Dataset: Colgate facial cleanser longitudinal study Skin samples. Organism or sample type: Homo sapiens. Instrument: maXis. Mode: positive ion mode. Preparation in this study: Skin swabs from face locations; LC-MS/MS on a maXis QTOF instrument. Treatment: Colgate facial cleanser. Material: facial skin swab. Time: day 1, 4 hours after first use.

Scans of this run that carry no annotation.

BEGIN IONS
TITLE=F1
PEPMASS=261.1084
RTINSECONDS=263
125.101 65
150.061 33
215.119 57
217.141 67
243.154 33
259.177 100
259.205 54
END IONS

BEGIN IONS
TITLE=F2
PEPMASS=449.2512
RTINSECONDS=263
81.072 12
95.084 9
139.107 10
157.083 11
199.101 10
222.085 11
223.146 10
233.088 11
250.170 14
261.146 10
264.081 9
275.179 10
275.212 9
285.179 9
291.205 10
295.153 10
305.139 10
331.157 9
391.251 9
397.228 9
407.225 9
415.233 15
419.250 19
429.233 9
435.236 10
447.230 19
447.269 16
449.250 100
END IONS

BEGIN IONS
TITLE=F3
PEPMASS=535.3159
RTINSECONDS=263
96.087 7
123.035 6
153.088 7
170.105 7
187.083 8
195.103 6
197.109 6
201.118 8
203.101 6
213.112 6
223.138 10
275.201 7
279.151 9
283.150 7
289.223 7
307.149 7
307.178 6
309.169 8
313.152 8
335.183 7
341.126 7
360.675 11
401.236 7
501.290 8
517.303 6
532.299 7
533.308 53
535.317 100
END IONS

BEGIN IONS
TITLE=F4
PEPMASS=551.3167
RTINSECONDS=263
151.076 31
161.062 27
163.040 23
165.094 25
167.062 14
169.099 19
185.065 14
185.081 14
189.056 15
239.191 15
247.121 17
253.078 17
267.115 14
277.184 14
298.104 16
310.181 23
341.184 17
346.217 16
349.187 14
363.244 25
375.175 17
436.219 18
482.291 15
533.199 16
536.180 18
548.360 21
549.294 95
551.318 100
END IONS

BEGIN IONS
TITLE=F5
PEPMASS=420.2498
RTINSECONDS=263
127.149 69
153.054 71
163.075 74
171.149 77
191.024 47
201.091 54
204.101 70
213.064 69
227.122 47
231.127 66
231.165 56
239.191 73
241.143 70
246.154 58
251.146 51
272.098 74
285.208 65
335.147 64
361.213 51
369.285 53
375.273 52
383.253 62
386.229 72
401.199 66
401.260 76
402.265 62
418.235 57
420.253 100
END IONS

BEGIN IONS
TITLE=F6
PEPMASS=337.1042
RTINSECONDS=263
93.058 7
95.042 11
95.074 10
97.088 12
130.965 6
135.114 10
137.067 10
151.118 7
161.093 9
166.141 8
167.108 17
169.127 11
176.072 6
177.061 11
210.176 6
211.107 6
212.113 6
256.174 9
276.155 9
281.186 7
293.185 7
297.097 6
319.189 7
320.215 10
321.220 10
335.187 13
335.227 32
337.108 100
END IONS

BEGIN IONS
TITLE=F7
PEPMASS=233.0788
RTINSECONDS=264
98.992 100
160.072 36
END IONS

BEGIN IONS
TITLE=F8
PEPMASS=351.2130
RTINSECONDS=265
157.091 3
161.127 3
168.140 4
169.120 4
175.107 3
190.106 4
190.162 3
193.085 5
195.107 5
217.071 4
229.055 4
233.143 3
234.167 6
241.130 4
249.115 6
259.215 6
277.191 3
312.081 6
316.244 4
327.154 3
333.184 3
334.149 2
335.224 3
338.095 3
341.240 4
349.196 10
349.239 4
351.212 100
END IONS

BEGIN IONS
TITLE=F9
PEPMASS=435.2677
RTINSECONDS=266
108.019 14
135.080 17
161.135 8
167.065 15
181.129 11
184.076 8
191.077 10
235.095 9
249.114 13
249.192 12
261.143 8
271.121 11
276.070 9
289.187 14
302.170 9
306.179 9
307.122 11
317.188 10
323.170 8
341.256 8
354.296 8
377.215 10
381.204 8
399.251 12
401.320 9
429.159 10
433.258 38
435.268 100
END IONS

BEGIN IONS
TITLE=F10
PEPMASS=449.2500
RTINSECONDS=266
101.053 14
135.072 11
155.106 23
183.111 17
185.016 15
201.109 10
214.165 10
216.140 10
218.079 12
229.108 9
239.123 13
249.152 14
251.060 10
253.152 12
271.133 11
292.187 14
295.139 10
330.176 11
333.202 13
345.226 12
351.211 15
375.020 11
379.260 13
428.240 10
431.255 20
433.267 12
447.242 47
449.251 100
END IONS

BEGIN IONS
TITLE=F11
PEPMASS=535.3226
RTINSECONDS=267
102.064 23
105.070 20
109.099 14
117.093 19
133.085 19
135.122 15
143.105 15
177.109 19
185.084 13
190.115 14
231.135 16
235.135 13
243.070 20
249.149 20
265.107 16
282.094 15
305.154 14
318.077 15
349.151 16
351.211 15
375.194 16
387.199 16
497.280 14
532.244 14
532.317 20
533.270 30
533.310 66
535.321 100
END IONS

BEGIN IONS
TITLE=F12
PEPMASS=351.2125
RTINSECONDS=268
97.065 14
105.033 13
115.091 25
119.045 16
123.079 12
159.106 18
165.085 14
177.088 15
178.169 15
183.097 24
189.087 14
197.119 14
199.140 13
207.207 13
231.173 20
247.076 17
255.073 13
259.207 15
263.168 13
305.143 12
308.176 14
317.206 14
333.167 12
333.203 32
334.202 24
335.192 21
349.193 18
351.210 100
END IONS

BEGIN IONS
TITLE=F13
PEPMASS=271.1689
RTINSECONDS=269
101.050 10
105.074 12
121.095 9
183.171 7
189.155 9
211.191 11
247.233 7
253.150 11
255.152 16
256.170 9
271.169 100
END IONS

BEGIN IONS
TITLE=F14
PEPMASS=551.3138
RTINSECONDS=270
95.013 28
125.001 21
184.042 18
192.153 23
208.108 32
237.171 22
244.094 20
245.056 20
245.140 30
251.118 25
256.060 21
301.160 24
306.134 18
307.144 18
312.160 26
347.174 20
360.234 26
363.192 18
364.241 20
369.160 20
432.123 25
449.272 19
531.252 21
535.302 33
549.276 66
549.328 43
549.372 18
551.317 100
END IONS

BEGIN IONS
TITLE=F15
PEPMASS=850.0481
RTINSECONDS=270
183.066 13
184.098 11
207.918 9
232.976 10
235.132 9
241.092 9
286.081 9
319.929 9
337.933 11
339.925 10
345.132 9
419.998 9
429.221 9
431.936 13
436.278 9
441.989 10
451.125 8
451.942 11
458.252 9
533.320 9
543.979 8
563.322 9
563.956 14
612.317 9
675.984 21
808.006 100
809.009 11
847.510 8
END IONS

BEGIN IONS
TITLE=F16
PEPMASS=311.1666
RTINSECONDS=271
109.102 21
119.061 22
124.085 48
125.094 28
127.106 20
155.094 27
166.085 40
171.098 20
173.116 35
179.107 27
181.093 23
189.130 19
193.159 28
195.127 27
211.167 77
212.172 23
217.156 49
223.124 22
261.108 19
270.122 42
273.184 27
275.196 32
277.208 20
293.180 26
293.212 100
294.210 24
295.185 23
309.205 30
END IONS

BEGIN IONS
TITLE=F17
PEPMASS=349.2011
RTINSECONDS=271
91.050 12
99.043 11
113.060 11
155.104 13
165.037 12
177.102 13
183.095 22
196.139 8
197.002 11
203.104 11
203.127 16
205.121 6
223.123 8
237.177 8
268.160 12
269.177 6
274.083 7
287.095 10
297.188 5
319.182 9
331.189 15
332.199 19
333.177 7
347.183 15
347.287 8
349.196 100
END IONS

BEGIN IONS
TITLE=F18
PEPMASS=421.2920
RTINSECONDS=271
97.065 10
121.099 11
161.135 7
163.112 9
173.075 7
173.094 6
174.132 6
208.104 6
227.181 8
228.192 7
239.096 6
241.156 6
249.157 8
269.192 12
271.174 6
293.181 6
303.170 6
334.151 7
339.185 6
350.262 7
355.289 7
385.230 6
403.276 23
405.306 6
419.187 6
419.244 29
419.274 33
421.298 100
END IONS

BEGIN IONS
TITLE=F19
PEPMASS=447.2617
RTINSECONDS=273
111.078 54
153.094 75
174.076 58
183.083 48
186.073 59
193.114 52
195.129 52
203.134 50
205.119 100
211.148 47
223.167 62
245.146 76
251.092 57
259.037 48
259.138 82
261.171 62
271.181 50
283.132 49
317.175 47
331.168 77
349.124 46
349.201 45
351.210 47
407.154 79
411.230 80
430.270 50
445.218 70
445.255 100
END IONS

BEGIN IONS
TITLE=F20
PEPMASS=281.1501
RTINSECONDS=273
79.051 7
103.052 9
105.067 8
117.066 15
123.043 19
131.083 6
133.060 9
135.041 8
151.108 7
164.063 6
165.092 8
185.141 6
187.109 11
187.138 7
188.103 5
197.054 10
199.070 13
211.068 13
212.083 6
221.099 7
225.093 10
233.110 6
239.099 17
240.118 6
245.144 6
263.154 7
265.135 7
281.146 100
END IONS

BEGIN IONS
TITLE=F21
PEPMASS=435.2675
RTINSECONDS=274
95.051 2
171.117 2
175.066 3
179.085 2
183.111 2
184.061 2
189.089 2
207.127 2
208.144 2
211.133 2
222.103 2
245.124 4
251.143 2
264.151 2
265.097 3
269.105 2
279.200 2
286.164 2
287.132 2
317.204 2
329.210 2
345.120 2
355.267 3
397.251 2
399.219 4
417.251 3
433.238 11
435.261 100
END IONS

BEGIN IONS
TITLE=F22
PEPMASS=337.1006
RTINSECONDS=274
96.087 41
99.042 57
179.099 42
185.110 35
223.081 35
225.087 32
231.142 11
235.124 27
251.188 45
265.146 11
307.262 28
309.227 24
310.272 22
318.164 28
318.197 39
319.219 30
320.214 43
321.123 8
335.120 24
335.173 100
END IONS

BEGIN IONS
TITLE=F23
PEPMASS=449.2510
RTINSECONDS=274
111.079 17
127.102 11
209.116 12
217.132 17
219.131 12
227.123 20
231.145 15
233.126 18
235.099 14
238.164 13
243.202 12
247.125 12
249.101 12
249.172 14
259.150 13
264.214 14
265.086 12
271.167 17
273.153 12
291.164 16
375.220 14
384.329 14
389.239 13
430.247 16
431.223 14
446.259 12
447.244 41
449.257 100
END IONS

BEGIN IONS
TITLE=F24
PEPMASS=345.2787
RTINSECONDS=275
226.211 100
227.215 22
240.230 5
END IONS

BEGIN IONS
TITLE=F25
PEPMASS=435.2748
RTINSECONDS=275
117.064 6
135.074 5
144.092 5
167.052 5
173.116 6
183.120 5
187.101 6
214.126 8
249.144 7
276.176 5
284.079 5
295.148 5
315.200 6
315.229 5
319.188 13
320.168 5
327.184 7
336.164 7
358.339 5
376.204 6
391.223 6
400.222 6
415.270 6
416.150 5
417.250 6
418.259 6
433.242 32
435.281 100
END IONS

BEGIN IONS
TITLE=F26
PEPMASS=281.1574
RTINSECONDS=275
97.061 23
97.105 14
107.045 20
117.075 35
125.055 22
133.072 29
135.084 17
141.123 16
155.115 11
167.107 13
171.118 16
172.123 14
176.142 13
187.101 12
187.122 15
188.112 17
211.045 18
211.074 100
212.070 11
212.090 12
213.085 25
215.103 11
225.100 21
228.200 17
239.118 17
253.174 22
259.079 13
263.162 24
END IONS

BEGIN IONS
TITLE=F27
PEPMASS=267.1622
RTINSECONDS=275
83.082 70
95.082 78
99.118 64
107.097 58
111.075 64
118.000 36
141.085 47
153.091 36
180.988 40
186.097 50
187.141 63
193.145 48
206.130 65
219.206 19
231.154 57
233.157 39
249.148 55
250.156 100
251.099 52
END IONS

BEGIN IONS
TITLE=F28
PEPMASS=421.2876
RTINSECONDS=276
97.028 10
140.045 13
159.079 13
167.065 16
189.123 12
195.096 12
197.110 11
199.097 11
201.123 17
205.074 12
218.116 10
231.120 16
233.109 20
240.231 61
241.151 10
249.136 13
251.126 12
269.144 11
299.132 16
309.181 11
311.215 11
363.187 13
383.219 10
391.167 15
395.209 11
402.253 13
419.234 57
421.293 100
END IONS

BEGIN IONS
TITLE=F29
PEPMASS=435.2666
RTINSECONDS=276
99.049 24
109.026 18
133.084 27
143.109 18
149.142 24
164.137 23
166.115 20
167.073 23
173.132 24
186.118 18
217.126 18
227.139 24
229.141 18
238.221 24
249.081 22
277.183 23
290.214 21
317.131 40
319.174 19
335.174 27
359.227 42
361.205 18
383.199 25
399.292 16
415.164 20
417.273 28
433.207 29
433.261 100
END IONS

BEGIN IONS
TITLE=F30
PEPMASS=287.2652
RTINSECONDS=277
114.062 10
165.090 8
185.158 14
187.109 8
188.133 15
196.138 13
219.211 13
225.804 9
226.214 100
226.268 11
227.214 13
229.161 11
244.234 9
270.241 42
271.183 15
276.084 12
END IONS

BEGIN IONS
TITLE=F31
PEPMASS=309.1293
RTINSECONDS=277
111.074 15
161.053 9
161.144 10
173.125 14
193.122 21
198.121 21
217.148 10
217.169 18
233.193 14
235.082 13
237.094 11
250.157 5
267.115 20
287.128 21
291.199 59
293.197 6
309.132 100
END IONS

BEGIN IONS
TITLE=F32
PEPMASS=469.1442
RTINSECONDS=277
127.113 20
137.058 17
169.126 16
181.128 28
219.137 23
253.077 23
265.154 15
275.155 11
277.035 21
281.179 12
290.117 17
291.180 18
296.068 15
307.967 21
323.188 38
327.159 15
327.238 11
330.170 15
376.336 15
383.194 29
414.121 13
417.255 15
431.183 13
434.315 16
441.169 13
452.206 30
467.232 16
469.143 100
END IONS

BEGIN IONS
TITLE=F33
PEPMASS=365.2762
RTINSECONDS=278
83.050 6
108.094 5
126.053 24
200.082 5
240.236 58
262.219 58
263.215 12
275.215 5
307.273 100
308.281 31
END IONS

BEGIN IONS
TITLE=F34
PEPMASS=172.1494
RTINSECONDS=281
97.081 22
125.101 15
128.106 100
142.117 22
168.138 5
END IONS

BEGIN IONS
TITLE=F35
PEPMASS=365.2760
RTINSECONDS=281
101.047 3
155.099 4
165.064 5
165.120 3
181.116 4
183.093 3
201.107 3
207.155 4
210.149 3
231.132 3
235.086 6
240.227 12
262.213 11
267.111 7
268.181 3
275.093 4
275.192 5
302.186 3
307.270 11
308.272 4
318.219 6
319.184 3
322.276 3
333.222 4
345.281 3
347.225 6
349.235 3
365.271 100
END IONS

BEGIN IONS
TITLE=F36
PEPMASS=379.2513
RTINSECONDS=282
105.066 10
109.100 8
113.090 8
117.071 10
119.051 9
127.074 13
163.096 7
163.110 8
173.075 7
175.107 9
189.134 8
191.099 13
229.156 15
253.176 8
259.201 23
263.166 9
287.202 100
288.205 9
291.222 7
339.140 8
361.234 60
362.251 12
363.251 7
367.128 11
373.155 10
377.194 13
377.321 7
379.251 29
END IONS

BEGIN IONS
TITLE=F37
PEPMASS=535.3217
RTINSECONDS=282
133.090 11
162.094 9
177.056 20
184.051 15
184.075 49
186.139 10
190.100 11
191.135 10
193.082 10
207.093 9
224.153 10
225.149 10
234.086 10
259.117 10
288.104 10
310.138 10
352.195 9
366.208 9
379.177 9
393.218 14
419.255 13
420.180 11
431.326 11
518.260 18
518.321 31
519.350 11
533.317 29
535.327 100
END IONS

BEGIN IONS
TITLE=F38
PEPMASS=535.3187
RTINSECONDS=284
143.099 30
183.133 21
184.070 73
189.120 19
193.064 22
217.148 19
221.049 20
251.112 19
261.132 20
274.188 20
295.136 23
311.204 23
335.174 22
359.076 21
377.197 19
378.190 22
405.236 20
420.231 28
475.238 27
478.265 19
517.286 27
518.308 28
519.349 31
533.211 28
533.262 67
533.302 51
533.335 40
535.316 100
END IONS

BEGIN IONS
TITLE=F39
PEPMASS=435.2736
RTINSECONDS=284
87.045 14
133.086 15
143.108 12
161.139 9
189.110 15
206.197 11
219.055 9
227.131 12
245.145 10
250.165 8
259.156 9
263.130 8
275.196 11
279.148 11
281.221 8
299.179 8
304.174 11
305.190 10
345.199 8
371.251 12
397.146 9
399.220 9
400.274 10
417.272 17
433.213 12
433.250 36
433.276 29
435.267 100
END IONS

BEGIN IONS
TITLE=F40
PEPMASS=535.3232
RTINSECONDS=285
85.063 31
125.022 34
133.082 28
167.104 33
177.096 31
184.078 100
185.074 38
209.123 28
214.185 29
217.092 31
267.070 29
267.139 29
291.152 34
292.193 27
295.232 34
309.183 30
334.230 29
337.125 26
419.252 43
435.267 28
474.292 43
477.281 59
483.296 31
501.329 30
517.345 27
518.322 63
533.277 84
533.322 51
END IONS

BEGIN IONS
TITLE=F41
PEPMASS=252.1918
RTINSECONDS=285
137.101 75
234.144 100
235.172 61
235.202 44
END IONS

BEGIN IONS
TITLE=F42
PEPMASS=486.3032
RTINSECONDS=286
97.102 11
109.101 11
121.100 12
151.091 14
159.125 11
161.099 17
167.109 13
191.071 10
191.112 9
209.146 14
211.133 14
219.037 11
225.175 10
227.163 12
231.209 9
247.170 9
256.143 10
281.173 9
284.119 15
291.194 9
301.178 11
309.188 16
394.225 13
433.331 8
484.230 11
484.258 9
484.300 9
486.309 100
END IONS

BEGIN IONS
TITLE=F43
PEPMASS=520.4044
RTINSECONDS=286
104.106 5
121.097 6
138.096 4
150.099 4
159.079 4
163.113 5
171.118 5
213.157 4
226.158 6
229.152 5
239.127 5
256.258 4
261.139 5
265.139 6
273.188 55
274.185 21
275.195 8
291.200 100
292.202 7
297.166 4
301.208 5
467.327 5
487.334 4
502.310 6
503.312 5
503.332 6
517.287 5
517.313 6
END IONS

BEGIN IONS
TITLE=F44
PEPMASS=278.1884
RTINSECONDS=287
83.082 21
97.099 100
99.080 15
99.113 12
109.099 13
111.113 63
125.133 35
126.141 13
127.143 9
139.145 10
157.048 10
161.048 10
163.075 14
165.123 15
177.091 13
177.160 13
179.070 29
183.064 13
193.086 9
209.114 10
214.137 10
221.122 14
225.115 11
231.140 25
232.137 18
233.135 11
235.132 11
260.213 11
END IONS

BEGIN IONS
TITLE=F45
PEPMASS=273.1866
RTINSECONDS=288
97.099 26
123.115 26
139.078 19
150.067 30
175.133 24
191.108 24
199.114 39
227.856 12
234.115 9
235.205 14
238.178 32
255.174 18
256.260 62
273.184 100
END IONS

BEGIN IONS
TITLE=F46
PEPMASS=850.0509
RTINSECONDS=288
159.110 6
225.932 5
245.930 4
248.917 4
299.927 5
319.939 5
357.952 7
451.956 5
543.959 12
563.965 9
675.992 10
808.007 100
809.006 18
810.015 4
850.049 53
END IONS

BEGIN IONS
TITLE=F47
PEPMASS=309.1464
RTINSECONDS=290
105.077 7
111.119 4
113.100 4
131.047 5
137.071 4
139.115 5
147.080 4
151.076 4
157.061 5
161.067 5
162.064 8
163.075 4
167.083 5
185.098 5
189.088 6
193.120 4
195.085 6
207.083 6
229.209 5
235.070 10
239.103 4
240.111 5
249.124 5
255.096 6
267.104 8
277.115 8
277.213 4
309.145 100
END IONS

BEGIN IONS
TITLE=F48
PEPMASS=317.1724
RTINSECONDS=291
133.102 29
149.061 20
189.057 19
191.061 20
196.109 37
206.769 11
216.184 12
224.150 9
275.085 29
280.209 25
281.194 7
299.170 100
299.227 23
300.155 19
315.223 28
END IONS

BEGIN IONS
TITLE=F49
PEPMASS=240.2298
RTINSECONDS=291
98.059 18
105.031 20
123.081 19
123.114 15
135.119 16
163.074 18
163.149 21
240.228 100
END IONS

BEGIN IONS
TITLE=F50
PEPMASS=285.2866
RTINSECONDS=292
171.099 3
183.170 4
240.230 58
241.233 9
243.230 3
285.288 100
END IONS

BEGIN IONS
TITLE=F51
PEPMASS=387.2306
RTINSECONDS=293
123.044 3
144.115 6
147.117 3
159.122 4
167.067 6
171.089 6
173.078 5
176.152 4
195.976 3
197.196 3
199.106 3
225.127 3
227.117 4
228.130 6
235.140 5
247.131 3
273.043 3
321.222 3
338.085 3
349.230 3
351.217 4
367.242 3
368.244 3
370.223 3
371.287 4
385.219 4
385.329 3
387.230 100
END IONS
